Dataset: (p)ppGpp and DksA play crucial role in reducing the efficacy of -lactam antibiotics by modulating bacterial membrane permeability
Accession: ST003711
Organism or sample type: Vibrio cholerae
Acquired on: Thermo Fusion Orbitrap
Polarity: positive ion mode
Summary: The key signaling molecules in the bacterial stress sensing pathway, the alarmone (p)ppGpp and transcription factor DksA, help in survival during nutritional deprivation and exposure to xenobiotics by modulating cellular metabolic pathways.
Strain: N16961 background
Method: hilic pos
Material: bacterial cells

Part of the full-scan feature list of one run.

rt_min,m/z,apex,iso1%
4.52,564.4803,7.4e3,-
4.52,378.1020,7.4e3,-
4.52,334.9891,7.0e3,-
4.52,493.6037,6.7e3,-
4.52,391.8607,6.1e3,-
4.55,410.6233,3.9e4,-
4.55,694.3741,1.1e4,-
4.55,115.0754,9.6e3,-
4.55,306.2428,8.8e3,-
4.55,604.4678,8.1e3,-
4.55,181.1053,5.7e3,-
4.55,454.2929,5.6e3,-
4.58,318.0118,3.0e4,-
4.58,483.8481,2.5e4,-
4.58,467.8742,1.7e4,-
4.58,123.0918,8.4e3,-
4.58,317.9282,6.8e3,-
4.58,176.8753,6.5e3,-
4.58,167.0831,6.0e3,-
4.58,375.8866,6.0e3,-
4.58,258.0375,5.7e3,-
4.61,409.9156,3.3e4,-
4.61,616.4470,1.0e4,-
4.61,224.0779,1.0e4,-
4.61,617.7364,9.1e3,-
4.61,359.9836,8.3e3,-
4.61,701.4096,7.2e3,-
4.61,316.1868,6.9e3,-
4.61,690.3795,6.8e3,-
4.61,124.0870,5.9e3,-
4.61,629.7158,5.8e3,-
4.64,394.0761,6.9e4,15
4.64,244.0792,6.0e4,11
4.64,333.9857,5.5e4,-
4.64,407.9183,4.5e4,-
4.64,180.1019,3.7e4,-
4.64,241.9980,3.0e4,-
4.64,391.9443,2.0e4,-
4.64,103.0543,2.0e4,-
4.64,393.9416,1.6e4,-
4.64,465.8770,1.5e4,-
4.64,315.9306,1.5e4,-
4.64,557.7808,1.5e4,-
4.64,618.4444,1.4e4,-
4.64,495.6009,1.2e4,-
4.64,559.7780,1.1e4,-
4.64,299.9567,1.1e4,-
4.64,633.7105,1.0e4,-
4.64,411.9131,9.9e3,-
4.64,710.3481,9.5e3,-
4.64,555.7837,9.3e3,-
4.64,468.0087,8.8e3,-
4.64,149.0597,8.6e3,-
4.64,409.2716,7.0e3,-
4.64,90.0551,7.0e3,-
4.64,364.0654,7.0e3,-
4.64,599.7656,6.4e3,-
4.64,326.1095,6.1e3,-
4.64,389.8633,6.0e3,-
4.64,705.6455,5.7e3,-
4.67,222.0972,4.9e4,-
4.67,470.5792,3.6e4,-
4.67,481.8508,2.4e4,-
4.67,335.9830,2.3e4,-
4.67,186.0761,2.0e4,-
4.67,219.1340,2.0e4,-
4.67,206.1005,1.5e4,-
4.67,721.5068,1.3e4,60
4.67,138.0550,1.3e4,-
4.67,541.8068,1.2e4,-
4.67,485.8454,1.2e4,-
4.67,290.1710,1.2e4,-
4.67,320.0089,1.2e4,-
4.67,226.0241,1.1e4,-
4.67,118.0652,1.1e4,-
4.67,469.8716,8.9e3,-
4.67,94.9297,8.4e3,-
4.67,708.3507,7.9e3,-
4.67,556.2753,6.7e3,-
4.67,553.3690,6.5e3,-
4.67,613.7421,6.5e3,-
4.67,264.2534,5.9e3,-
4.70,188.0706,4.5e4,-
4.70,297.0582,2.9e4,-
4.70,374.2286,1.5e4,-
4.70,157.0761,1.4e4,-
4.70,192.0397,1.4e4,-
4.70,525.2808,7.8e3,-
4.70,380.1817,6.4e3,-
4.70,178.1227,6.4e3,-
4.70,537.1658,5.6e3,-
4.73,208.0137,3.9e4,-
4.73,323.0389,1.9e4,-
4.73,247.1111,9.8e3,-
4.73,279.1340,9.3e3,-
4.73,219.0764,7.1e3,-
4.73,144.9822,6.8e3,-
4.73,218.0924,6.5e3,-
4.73,210.0118,5.9e3,-
4.73,356.3524,5.6e3,-
4.76,543.8527,3.3e4,-
4.76,285.0831,2.6e4,-
4.76,693.0073,7.2e3,-
4.76,133.0990,7.1e3,-
4.76,276.1079,6.6e3,-
4.76,662.4756,6.6e3,-
4.76,299.0541,5.7e3,-
4.79,159.0917,4.5e4,-
4.79,162.0761,3.3e4,-
4.79,360.2131,2.6e4,-
4.79,423.0065,2.2e4,-
4.79,460.9623,2.1e4,-
4.79,902.8744,1.2e4,-
4.79,417.2346,1.2e4,-
4.79,419.9668,1.1e4,-
4.79,434.9469,8.9e3,-
4.79,904.8712,8.2e3,-
4.79,144.0656,7.5e3,-
4.79,976.8069,7.1e3,-
4.79,884.9027,6.5e3,-
4.79,189.0739,5.9e3,-
4.81,397.9849,6.5e4,14
4.81,320.0393,3.1e4,-
4.81,826.9443,2.0e4,-
4.81,158.0839,1.7e4,-
4.81,706.0982,1.1e4,-
4.81,270.0833,7.4e3,-
4.81,235.1904,7.3e3,-
4.81,283.0868,6.8e3,-
4.81,473.9149,6.6e3,-
4.81,900.1686,6.0e3,-
4.81,146.0601,5.7e3,-
4.84,737.0378,3.1e4,29
4.84,307.0843,2.9e4,-
4.84,663.1052,2.7e4,-
4.84,315.1048,2.3e4,-
4.84,382.0107,2.3e4,-
4.84,362.0088,1.8e4,-
4.84,338.0499,1.5e4,-
4.84,888.2384,1.3e4,-
4.84,314.0732,1.2e4,-
4.84,198.0873,1.2e4,-
4.84,313.0893,1.2e4,-
4.84,886.9006,1.1e4,-
4.84,202.1438,1.1e4,-
4.84,130.0652,1.1e4,-
4.84,337.0658,8.8e3,-
4.84,888.8974,8.5e3,-
4.84,358.0995,8.2e3,-
4.84,780.0308,7.2e3,-
4.84,154.0610,7.1e3,-
4.84,741.0329,6.4e3,-
4.84,108.0809,6.0e3,-
4.84,839.2887,5.9e3,-
4.87,753.0117,6.4e4,23
4.87,681.0760,4.5e4,24
4.87,183.0626,3.5e4,-
4.87,153.0407,2.9e4,-
4.87,828.9415,2.8e4,-
4.87,184.0466,2.4e4,-
4.87,316.0888,1.9e4,-
4.87,757.0064,1.8e4,-
4.87,812.9677,1.6e4,-
4.87,830.9388,1.6e4,-
4.87,135.0302,1.5e4,-
4.87,286.0781,1.3e4,-
4.87,850.2822,1.3e4,-
4.87,946.1971,1.2e4,-
4.87,565.1752,1.1e4,-
4.87,566.1827,1.1e4,-
4.87,286.1763,1.0e4,-
4.87,331.0999,9.6e3,-
4.87,444.9884,8.9e3,-
4.87,168.0516,7.4e3,-
4.87,334.1761,7.2e3,-
4.87,332.0836,7.2e3,-
4.87,329.0842,6.6e3,-
4.87,603.1311,6.3e3,-
4.87,110.0350,6.2e3,-
4.87,386.1532,6.0e3,-
4.87,248.1857,5.6e3,-
4.87,611.1546,5.5e3,-
4.90,300.0939,6.4e4,12
4.90,299.1100,1.7e4,-
4.90,156.0516,1.6e4,-
4.90,284.1582,1.4e4,-
4.90,284.0418,1.1e4,-
4.90,665.1025,1.0e4,-
4.90,381.0170,8.4e3,-
4.90,245.0881,7.5e3,-
4.90,151.0489,7.0e3,-
4.90,326.0499,6.4e3,-
4.90,194.1652,6.0e3,-
4.90,436.9444,5.8e3,-
4.93,282.0834,5.5e4,-
4.93,283.0912,5.1e4,-
4.93,344.0368,4.1e4,14
4.93,182.1176,1.7e4,-
4.93,282.8306,1.5e4,-
4.93,285.3761,1.5e4,-
